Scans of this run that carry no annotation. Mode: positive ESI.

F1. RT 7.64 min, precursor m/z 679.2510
<peaks>
337.105|49
338.107|9
365.136|100
366.140|22
</peaks>

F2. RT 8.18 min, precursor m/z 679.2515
<peaks>
337.105|55
338.108|12
365.136|100
366.139|25
</peaks>

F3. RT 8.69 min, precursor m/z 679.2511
<peaks>
337.105|54
338.108|10
365.136|100
366.138|22
</peaks>

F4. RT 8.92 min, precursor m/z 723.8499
<peaks>
87.046|44
117.090|100
157.123|49
175.130|61
186.122|57
337.108|51
351.229|58
351.731|51
365.140|49
380.247|45
389.250|60
409.261|56
438.289|98
438.785|44
447.289|67
467.307|52
505.333|79
525.350|65
621.414|69
679.447|95
720.580|70
721.594|80
</peaks>

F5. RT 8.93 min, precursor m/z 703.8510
<peaks>
108.086|6
117.091|11
157.124|4
175.133|8
184.073|12
337.104|11
365.136|100
366.134|16
407.063|6
</peaks>

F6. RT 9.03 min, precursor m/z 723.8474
<peaks>
99.080|55
115.078|54
117.093|74
157.106|62
175.133|49
186.123|48
233.176|53
337.105|48
342.220|58
389.249|51
409.267|64
438.284|100
439.293|57
447.299|66
467.306|84
496.337|57
505.332|48
525.348|66
621.413|77
679.463|60
720.582|80
721.595|85
</peaks>

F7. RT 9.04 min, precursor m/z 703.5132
<peaks>
99.082|7
108.087|6
115.074|8
117.091|14
175.135|15
184.076|16
233.173|7
337.105|14
365.136|100
366.137|16
</peaks>

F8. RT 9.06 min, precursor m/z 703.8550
<peaks>
99.082|5
117.091|15
175.131|11
184.073|5
337.106|7
365.136|100
366.135|15
</peaks>

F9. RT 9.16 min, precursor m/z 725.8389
<peaks>
99.080|4
117.091|4
157.124|4
175.133|4
233.176|5
337.106|9
380.248|8
389.247|7
409.271|12
410.277|4
438.285|6
447.289|8
448.309|5
467.310|7
496.329|6
505.332|5
525.348|4
563.380|6
583.395|3
621.414|4
679.463|7
725.832|100
</peaks>

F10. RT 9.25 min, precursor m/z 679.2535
<peaks>
337.105|50
338.107|9
365.136|100
366.139|21
</peaks>

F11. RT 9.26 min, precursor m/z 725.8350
<peaks>
87.045|4
117.092|7
175.133|7
337.104|22
371.239|4
380.246|8
409.267|5
438.289|6
447.293|11
467.308|7
467.806|4
496.330|5
496.832|4
505.331|6
525.349|6
525.849|4
526.354|3
554.381|5
563.384|4
621.421|5
679.458|6
725.833|100
</peaks>

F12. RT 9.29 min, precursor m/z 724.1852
<peaks>
115.077|37
117.091|95
157.104|43
186.127|37
244.164|37
313.201|37
337.108|67
351.225|39
389.257|45
409.268|74
409.768|46
438.295|93
447.288|67
467.310|74
467.813|62
496.332|53
505.332|100
525.353|50
622.425|43
679.455|80
680.464|35
721.591|85
</peaks>

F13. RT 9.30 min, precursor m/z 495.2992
<peaks>
337.106|5
495.299|100
</peaks>

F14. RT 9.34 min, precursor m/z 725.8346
<peaks>
115.076|4
117.092|4
175.131|4
331.208|4
337.103|6
380.245|6
389.247|6
409.266|8
409.773|5
438.287|4
447.292|7
467.308|9
467.807|4
496.331|7
496.833|5
505.337|6
525.353|4
554.374|4
563.376|7
621.418|5
679.458|10
725.834|100
</peaks>

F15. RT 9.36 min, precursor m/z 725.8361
<peaks>
117.091|6
175.134|5
186.126|8
351.229|6
380.245|8
389.253|6
409.272|8
409.770|4
438.292|7
447.293|8
467.310|8
467.812|5
468.317|4
496.331|6
505.335|6
525.352|5
554.876|5
563.372|6
583.393|4
621.419|8
679.461|7
725.833|100
</peaks>

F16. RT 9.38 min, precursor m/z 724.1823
<peaks>
87.046|31
117.091|100
157.104|33
175.133|37
337.103|36
351.226|35
380.246|50
389.251|52
409.269|46
438.288|73
447.294|66
467.314|49
467.809|43
496.329|55
496.829|39
505.342|54
525.356|56
563.373|62
621.418|62
679.460|54
721.593|66
722.595|37
</peaks>

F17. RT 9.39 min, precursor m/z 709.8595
<peaks>
81.032|5
87.043|7
99.082|7
108.086|19
115.075|11
117.091|15
137.106|9
157.122|10
166.128|6
175.133|13
195.148|4
233.175|8
337.104|7
365.136|100
366.141|20
389.249|6
447.292|6
505.338|8
563.383|5
621.417|5
679.458|6
707.581|6
</peaks>

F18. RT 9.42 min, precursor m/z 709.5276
<peaks>
87.043|7
108.087|14
115.076|7
117.091|16
137.108|8
157.120|6
166.127|8
175.134|16
233.175|9
291.218|5
337.106|5
365.136|100
366.138|29
505.332|4
563.375|5
621.422|5
679.463|4
707.577|5
</peaks>

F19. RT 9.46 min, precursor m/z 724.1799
<peaks>
87.044|41
117.090|60
175.133|54
186.124|36
313.199|39
337.110|43
351.229|37
380.250|44
389.249|78
409.268|70
409.767|44
438.290|100
447.295|67
467.311|75
496.331|68
505.336|38
506.335|39
563.377|46
621.422|49
679.460|60
721.592|74
722.600|39
</peaks>

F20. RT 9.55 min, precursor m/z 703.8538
<peaks>
108.087|5
115.077|13
117.091|21
157.122|5
159.137|4
175.132|15
223.063|5
299.059|6
337.103|9
355.069|4
365.138|100
366.135|16
</peaks>

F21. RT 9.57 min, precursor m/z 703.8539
<peaks>
87.044|9
108.087|5
115.074|6
117.091|16
175.133|12
223.063|8
233.175|5
285.010|7
299.062|9
337.109|5
355.070|10
356.074|6
359.030|9
365.136|100
366.138|18
371.100|4
</peaks>

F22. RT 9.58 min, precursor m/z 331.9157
<peaks>
105.034|19
149.059|100
150.064|12
</peaks>

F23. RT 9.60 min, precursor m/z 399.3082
<peaks>
133.973|10
379.314|6
396.454|7
397.456|6
399.307|100
</peaks>

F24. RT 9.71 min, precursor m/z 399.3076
<peaks>
105.033|4
115.965|16
116.972|5
199.070|4
379.311|5
396.458|5
399.309|100
</peaks>

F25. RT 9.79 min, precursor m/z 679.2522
<peaks>
337.105|54
338.109|9
341.306|5
365.136|100
366.139|23
</peaks>

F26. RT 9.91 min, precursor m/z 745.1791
<peaks>
99.082|8
115.077|5
117.090|8
157.122|8
175.133|11
337.116|9
380.251|12
389.251|15
409.274|5
438.287|10
439.294|5
447.296|7
467.309|7
496.321|13
505.340|13
525.357|5
563.377|10
621.415|5
679.461|9
737.493|8
738.508|6
745.178|100
</peaks>

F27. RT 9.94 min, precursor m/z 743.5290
<peaks>
117.090|38
175.135|91
186.128|50
232.114|37
233.111|37
233.179|40
290.159|43
389.255|80
409.269|44
438.285|71
438.779|42
447.294|64
467.307|73
496.329|56
496.825|56
505.333|50
525.351|55
554.370|38
563.388|44
621.416|70
679.462|55
737.499|100
</peaks>

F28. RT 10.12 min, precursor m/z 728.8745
<peaks>
87.045|29
99.080|38
108.086|88
115.075|36
117.092|100
137.107|43
157.122|47
166.128|49
175.133|63
186.123|12
195.150|16
233.176|39
291.215|15
331.211|11
389.252|14
447.291|26
505.333|26
563.372|18
621.418|24
679.460|23
680.469|14
725.840|13
</peaks>

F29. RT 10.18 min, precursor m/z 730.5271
<peaks>
81.032|12
87.045|19
99.082|27
101.095|14
108.086|77
115.075|42
117.091|100
137.108|29
157.123|36
166.128|34
175.133|92
186.124|18
195.149|17
233.177|55
244.168|12
291.217|19
389.254|22
447.290|24
505.335|22
563.373|24
621.418|16
679.465|21
</peaks>

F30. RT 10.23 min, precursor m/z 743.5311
<peaks>
117.091|100
157.101|57
174.069|48
175.134|76
186.124|39
203.096|67
232.115|79
233.110|44
233.177|71
261.134|48
389.248|40
409.267|81
438.291|66
447.293|67
467.311|71
467.813|41
496.330|71
505.331|49
554.378|52
621.421|60
679.468|76
737.502|44
</peaks>

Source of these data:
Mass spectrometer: maXis
Method: C18 RP-UPLC maXis Impact positive mode
Run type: blank
